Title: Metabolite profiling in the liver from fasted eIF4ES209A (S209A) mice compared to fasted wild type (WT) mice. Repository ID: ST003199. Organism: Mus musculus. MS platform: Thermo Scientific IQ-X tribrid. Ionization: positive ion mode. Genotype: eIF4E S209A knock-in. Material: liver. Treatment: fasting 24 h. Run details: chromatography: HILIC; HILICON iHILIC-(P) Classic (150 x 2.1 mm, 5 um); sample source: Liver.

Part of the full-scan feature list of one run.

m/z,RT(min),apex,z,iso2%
174.128,6.35,4.6e4,-,-
117.102,6.35,4.3e4,-,-
91.054,6.35,4.3e4,-,-
134.060,6.35,4.1e4,-,-
333.172,6.38,2.9e5,1,-
290.130,6.38,2.5e5,-,-
123.044,6.38,2.5e5,-,-
808.146,6.38,1.9e5,1,-
331.162,6.38,1.3e5,-,-
87.351,6.38,1.3e5,-,-
796.071,6.38,1.2e5,3,-
105.074,6.38,1.0e5,-,-
87.353,6.38,8.5e4,-,-
151.042,6.38,7.8e4,-,-
115.123,6.38,7.5e4,-,-
313.176,6.38,5.9e4,-,-
74.060,6.38,5.5e4,-,-
149.023,6.38,5.3e4,-,-
98.071,6.38,3.5e4,-,-
261.079,6.40,3.9e5,-,-
230.102,6.40,3.6e5,-,-
381.160,6.40,3.4e5,-,-
257.113,6.40,2.6e5,-,-
439.102,6.40,2.4e5,-,-
100.112,6.40,2.1e5,-,-
126.091,6.40,2.0e5,-,-
354.128,6.40,1.7e5,-,-
120.066,6.40,1.7e5,-,-
348.071,6.40,1.4e5,-,-
144.102,6.40,1.3e5,-,-
254.070,6.40,1.1e5,-,-
84.081,6.40,1.1e5,-,-
308.091,6.40,1.1e5,-,-
258.134,6.40,1.0e5,-,-
134.081,6.40,1.0e5,-,-
229.118,6.40,8.4e4,-,-
158.118,6.40,6.4e4,-,-
330.204,6.40,5.9e4,-,-
173.092,6.40,5.8e4,-,-
180.069,6.43,2.5e5,-,-
121.966,6.43,7.8e4,-,-
224.113,6.43,7.4e4,-,-
144.066,6.45,2.1e5,-,-
161.571,6.50,3.5e5,-,-
162.656,6.50,3.5e5,-,-
85.028,6.50,1.5e5,-,-
162.098,6.53,4.4e5,-,-
193.082,6.53,1.6e5,-,-
166.053,6.60,4.3e5,-,-
189.030,6.60,3.1e5,-,-
452.251,6.60,1.2e5,-,-
320.171,6.63,4.4e5,-,-
342.132,6.63,3.0e5,-,-
83.546,6.63,2.9e5,-,-
476.229,6.63,2.4e5,-,-
378.137,6.63,2.3e5,-,-
104.107,6.63,2.1e5,-,-
205.005,6.63,2.0e5,-,-
280.046,6.63,1.5e5,-,-
282.119,6.65,4.5e5,-,-
250.051,6.65,3.9e5,-,-
224.113,6.65,3.7e5,-,-
83.547,6.65,3.0e5,-,-
92.037,6.65,2.6e5,-,-
264.127,6.65,2.5e5,-,-
264.108,6.65,2.4e5,-,-
289.177,6.65,1.4e5,-,-
143.082,6.65,1.2e5,-,-
380.167,6.68,3.7e5,-,-
165.114,6.68,3.6e5,-,-
74.096,6.68,3.4e5,-,-
180.087,6.68,3.4e5,-,-
229.118,6.68,3.1e5,-,-
125.071,6.68,3.0e5,-,-
101.071,6.68,2.9e5,-,-
81.045,6.68,2.3e5,-,-
471.185,6.68,2.1e5,-,-
115.123,6.68,1.4e5,-,-
72.081,6.68,1.3e5,-,-
134.081,6.68,9.8e4,-,-
298.142,6.70,4.7e5,-,-
178.107,6.70,4.6e5,-,-
83.060,6.70,4.1e5,-,-
252.144,6.70,3.5e5,-,-
88.112,6.70,3.1e5,-,-
230.140,6.70,2.8e5,-,-
288.203,6.70,2.6e5,-,-
207.124,6.70,2.6e5,-,-
220.118,6.70,2.3e5,-,-
204.123,6.70,1.9e5,-,-
371.316,6.70,1.9e5,-,-
147.076,6.70,1.8e5,-,-
196.073,6.70,1.8e5,-,-
198.124,6.70,1.5e5,-,-
88.076,6.70,1.5e5,-,-
130.086,6.70,1.4e5,-,-
190.119,6.73,4.7e5,-,-
118.081,6.73,2.7e5,-,-
315.159,6.73,1.4e5,-,-
112.076,6.75,1.8e5,-,-
82.065,6.75,1.7e5,-,-
329.175,6.75,1.7e5,-,-
197.090,6.75,1.2e5,-,-
172.153,6.75,6.9e4,-,-
224.151,6.75,6.1e4,-,-
212.118,6.75,4.0e4,-,-
114.091,6.75,3.5e4,-,-
98.071,6.75,3.3e4,-,-
123.079,6.75,3.2e4,-,-
376.198,6.75,3.1e4,-,-
252.108,6.78,2.9e5,-,-
156.102,6.78,2.3e5,-,-
111.055,6.78,2.2e5,-,-
400.133,6.78,2.1e5,-,-
206.102,6.78,1.0e5,-,-
144.077,6.78,9.8e4,-,-
263.160,6.78,8.9e4,-,-
341.146,6.78,7.6e4,-,-
201.016,6.78,5.9e4,-,-
123.040,6.78,5.9e4,-,-
186.124,6.78,5.7e4,-,-
867.238,6.78,5.4e4,-,-
867.039,6.78,5.4e4,-,-
245.107,6.78,5.1e4,-,-
218.139,6.78,4.6e4,-,-
85.028,6.78,4.4e4,-,-
126.066,6.78,4.4e4,-,-
722.866,6.78,4.3e4,-,-
611.221,6.78,4.3e4,-,-
416.107,6.78,4.0e4,-,-
200.184,6.78,3.9e4,-,-
138.066,6.78,3.9e4,-,-
127.073,6.78,3.7e4,-,-
179.064,6.78,3.2e4,-,-
167.082,6.78,3.2e4,-,-
227.184,6.78,3.1e4,-,-
128.082,6.78,3.1e4,-,-
110.060,6.78,3.0e4,-,-
166.072,6.78,3.0e4,-,-
362.139,6.81,4.0e5,1,-
372.084,6.81,4.0e5,1,-
378.213,6.81,2.4e5,1,-
132.066,6.81,2.1e5,-,-
275.070,6.81,1.9e5,-,-
132.077,6.81,1.7e5,-,-
388.058,6.81,1.4e5,-,-
212.105,6.81,1.2e5,-,-
560.206,6.81,9.4e4,-,-
230.096,6.81,7.8e4,-,-
187.108,6.81,6.7e4,-,-
87.280,6.81,5.8e4,-,-
342.168,6.81,5.1e4,-,-
257.150,6.81,5.1e4,-,-
400.245,6.81,5.0e4,-,-
371.100,6.81,4.7e4,-,-
453.166,6.81,4.2e4,-,-
161.165,6.81,4.2e4,-,-
260.149,6.81,4.2e4,-,-
225.087,6.81,3.9e4,-,-
583.171,6.81,3.9e4,-,-
192.137,6.81,3.7e4,-,-
595.325,6.81,3.6e4,-,-
235.081,6.81,3.5e4,-,-
213.124,6.81,3.3e4,-,-
274.092,6.83,3.9e5,1,-
292.103,6.83,2.5e5,1,-
288.193,6.83,1.5e5,-,-
349.098,6.83,1.0e5,-,-
349.093,6.83,8.1e4,-,-
151.054,6.83,8.0e4,-,-
87.279,6.83,6.0e4,-,-
343.235,6.83,5.0e4,-,-
149.023,6.83,4.8e4,-,-
226.144,6.83,4.8e4,-,-
246.134,6.83,4.8e4,-,-
358.163,6.83,4.1e4,-,-
192.123,6.83,3.5e4,-,-
231.124,6.83,3.4e4,-,-
220.093,6.83,3.3e4,-,-
666.132,6.83,3.1e4,-,-
208.064,6.83,3.1e4,-,-
246.182,6.86,3.6e5,1,-
160.097,6.86,3.2e5,1,-
190.108,6.86,2.8e5,1,-
95.060,6.86,2.6e5,-,-
112.087,6.86,2.2e5,-,-
286.140,6.86,1.3e5,-,-
318.166,6.86,1.2e5,-,-
276.155,6.86,1.1e5,-,-
429.156,6.86,1.1e5,-,-
212.086,6.86,1.1e5,-,-
212.084,6.86,8.5e4,-,-
344.089,6.86,8.0e4,-,-
76.039,6.86,7.6e4,-,-
272.113,6.86,7.3e4,-,-
305.128,6.86,6.9e4,-,-
220.064,6.86,6.4e4,-,-
265.086,6.86,5.0e4,-,-
169.097,6.86,4.9e4,-,-
118.064,6.86,4.3e4,-,-
866.637,6.86,4.2e4,-,-
212.080,6.86,3.8e4,-,-
722.534,6.86,3.6e4,-,-
96.044,6.86,3.4e4,-,-
232.119,6.86,3.4e4,-,-
806.569,6.86,3.3e4,-,-
124.059,6.86,3.1e4,-,-
313.177,6.86,3.1e4,-,-
296.126,6.86,3.0e4,-,-
306.155,6.88,4.7e5,1,-
359.204,6.88,1.6e5,-,-
148.061,6.88,1.2e5,-,-
172.097,6.88,7.3e4,-,-
228.087,6.88,6.5e4,-,-
282.101,6.88,6.3e4,-,-
374.158,6.88,6.2e4,-,-
204.098,6.88,5.9e4,-,-
113.071,6.88,4.6e4,-,-
235.064,6.88,4.4e4,-,-
278.160,6.88,4.1e4,-,-
188.129,6.88,3.3e4,-,-
117.074,6.88,3.3e4,-,-
193.003,6.88,3.2e4,-,-
130.159,6.88,3.2e4,-,-
203.139,6.91,4.1e5,-,-
261.120,6.91,2.6e5,-,-
348.166,6.91,2.1e5,-,-
218.103,6.91,1.8e5,-,-
344.148,6.91,1.2e5,-,-
392.193,6.91,9.3e4,-,-
328.153,6.91,8.4e4,-,-
133.032,6.91,6.4e4,-,-
233.107,6.91,6.4e4,-,-
206.060,6.91,6.1e4,-,-
370.198,6.91,5.5e4,-,-
318.153,6.91,4.3e4,-,-
91.052,6.91,4.3e4,-,-
215.094,6.91,3.8e4,-,-
253.148,6.91,3.0e4,-,-
260.114,6.91,3.0e4,-,-
126.103,6.91,3.0e4,-,-
197.104,6.94,4.1e5,-,-
297.112,6.94,3.6e5,-,-
184.073,6.94,2.3e5,-,-
200.092,6.94,1.6e5,-,-
90.057,6.94,1.5e5,-,-
380.156,6.94,1.2e5,-,-
150.058,6.94,7.8e4,-,-
130.123,6.94,6.4e4,-,-
284.134,6.94,5.2e4,-,-
180.077,6.94,5.2e4,-,-
216.087,6.94,3.8e4,-,-
134.081,6.96,4.3e5,-,-
104.072,6.96,3.2e5,1,-
168.077,6.96,2.9e5,-,-
104.074,6.96,1.5e5,1,-
294.137,6.96,1.4e5,-,-
215.070,6.96,9.0e4,-,-
104.068,6.96,7.3e4,-,-
105.068,6.96,6.2e4,-,-
362.102,6.96,6.1e4,-,-
104.076,6.96,5.8e4,-,-
337.109,6.96,4.1e4,-,-
86.060,6.99,3.8e5,-,-
204.087,6.99,9.8e4,-,-
229.086,6.99,8.0e4,-,-
329.102,6.99,7.0e4,-,-
479.115,6.99,6.3e4,-,-
340.108,6.99,5.2e4,-,-
96.281,6.99,5.2e4,-,-
96.283,6.99,4.3e4,-,-
250.094,6.99,3.8e4,-,-
447.051,6.99,3.4e4,-,-
246.097,7.01,8.9e4,-,-
387.037,7.01,3.9e4,-,-
818.143,7.01,3.9e4,-,-
238.093,7.01,3.7e4,-,-
555.131,7.01,3.5e4,-,-
292.122,7.03,3.6e5,1,-
126.015,7.03,2.0e5,-,-
938.618,7.03,1.5e5,1,-
129.021,7.03,1.3e5,-,-
126.012,7.03,1.2e5,-,-
523.048,7.03,1.1e5,-,-
171.077,7.03,9.2e4,-,-
770.120,7.03,9.0e4,-,-
126.395,7.03,7.5e4,-,-
125.651,7.03,7.0e4,-,-
950.140,7.03,5.8e4,-,-
108.995,7.03,4.8e4,-,-
190.071,7.03,4.7e4,-,-
125.266,7.03,4.1e4,-,-
760.173,7.03,4.1e4,-,-
125.268,7.03,3.9e4,-,-
630.620,7.03,3.5e4,-,-
189.087,7.06,3.8e5,-,-
245.080,7.06,2.5e5,-,-
233.113,7.06,2.0e5,-,-
495.110,7.06,1.6e5,-,-
885.623,7.06,1.6e5,1,-
822.617,7.06,1.1e5,2,-
342.132,7.06,1.1e5,-,-
620.125,7.06,8.3e4,-,-
955.643,7.06,7.7e4,1,-
745.140,7.06,7.5e4,-,-
83.455,7.06,5.9e4,-,-
748.119,7.06,5.1e4,-,-
97.347,7.06,4.1e4,-,-
831.130,7.06,3.5e4,-,-
813.603,7.08,4.3e5,1,27
697.102,7.08,4.1e5,1,59
148.097,7.08,2.3e5,-,-
388.174,7.08,2.3e5,-,-
689.089,7.08,2.2e5,1,19
665.179,7.08,2.2e5,1,-
876.611,7.08,1.8e5,1,-
947.130,7.08,1.7e5,1,105
630.075,7.08,1.7e5,1,-
884.624,7.08,1.7e5,2,-
755.090,7.08,1.1e5,-,-
830.630,7.08,8.3e4,1,-
84.044,7.08,7.0e4,-,-
939.118,7.08,6.6e4,2,-
349.080,7.08,5.7e4,-,-
97.345,7.08,5.4e4,-,-
428.037,7.08,5.0e4,-,-
156.519,7.08,3.5e4,-,-
415.150,7.08,3.4e4,-,-
161.092,7.11,4.1e5,-,-
768.123,7.11,3.1e5,2,-
822.116,7.11,2.4e5,1,56
518.093,7.11,2.3e5,-,-
814.104,7.11,1.9e5,1,40
215.103,7.11,1.7e5,-,-
759.609,7.11,1.7e5,2,-
227.103,7.11,1.6e5,-,-
252.034,7.11,1.5e5,-,-
697.603,7.11,1.5e5,1,-
348.071,7.11,1.1e5,-,-
893.137,7.11,1.0e5,-,-
505.060,7.11,1.0e5,-,-
790.193,7.11,1.0e5,-,-
751.597,7.11,9.3e4,1,-
773.077,7.11,7.7e4,-,-
72.534,7.11,7.3e4,-,-
947.632,7.11,7.2e4,2,-
72.533,7.11,7.0e4,-,-
915.207,7.11,6.6e4,-,-
886.123,7.11,6.0e4,2,-
520.090,7.11,5.4e4,-,-
80.964,7.11,5.1e4,-,-
245.150,7.11,5.1e4,-,-
870.155,7.11,5.0e4,-,-
130.022,7.11,4.0e4,-,-
542.069,7.11,3.8e4,-,-
83.456,7.11,3.5e4,-,-
148.004,7.13,4.6e5,-,-
127.019,7.13,3.2e5,-,-
174.087,7.13,2.8e5,-,-
234.097,7.13,2.6e5,-,-
251.049,7.13,1.8e5,-,-
380.113,7.13,1.1e5,-,-
501.223,7.13,9.8e4,-,-
393.079,7.13,6.0e4,-,-
445.141,7.13,5.4e4,-,-
163.978,7.13,5.3e4,-,-
210.089,7.16,1.2e5,-,-
76.539,7.16,1.1e5,-,-
103.956,7.16,1.1e5,-,-
76.538,7.16,1.0e5,-,-
255.028,7.16,6.0e4,-,-
170.081,7.16,4.8e4,-,-
284.126,7.16,4.4e4,-,-
239.150,7.16,4.1e4,-,-
343.107,7.16,3.4e4,-,-
320.091,7.18,2.3e5,-,-
277.140,7.18,2.1e5,-,-
361.209,7.18,7.5e4,-,-
126.039,7.18,5.6e4,-,-
127.028,7.18,4.6e4,-,-
196.064,7.18,4.6e4,-,-
587.140,7.18,3.4e4,-,-
146.118,7.21,3.6e5,-,-
233.915,7.21,2.4e5,-,-
398.034,7.21,1.0e5,-,-
212.107,7.21,8.9e4,-,-
788.134,7.21,6.7e4,-,-
365.113,7.21,5.7e4,-,-
237.911,7.21,5.7e4,-,-
105.954,7.21,5.6e4,-,-
174.076,7.21,4.1e4,-,-
256.093,7.21,4.0e4,-,-
340.198,7.21,3.5e4,-,-
252.144,7.23,3.7e5,1,-
413.090,7.23,2.1e5,-,-
214.119,7.23,1.5e5,-,-
235.913,7.23,1.5e5,-,-
121.966,7.23,1.4e5,-,-
266.124,7.23,1.4e5,-,-
260.161,7.23,1.2e5,-,-
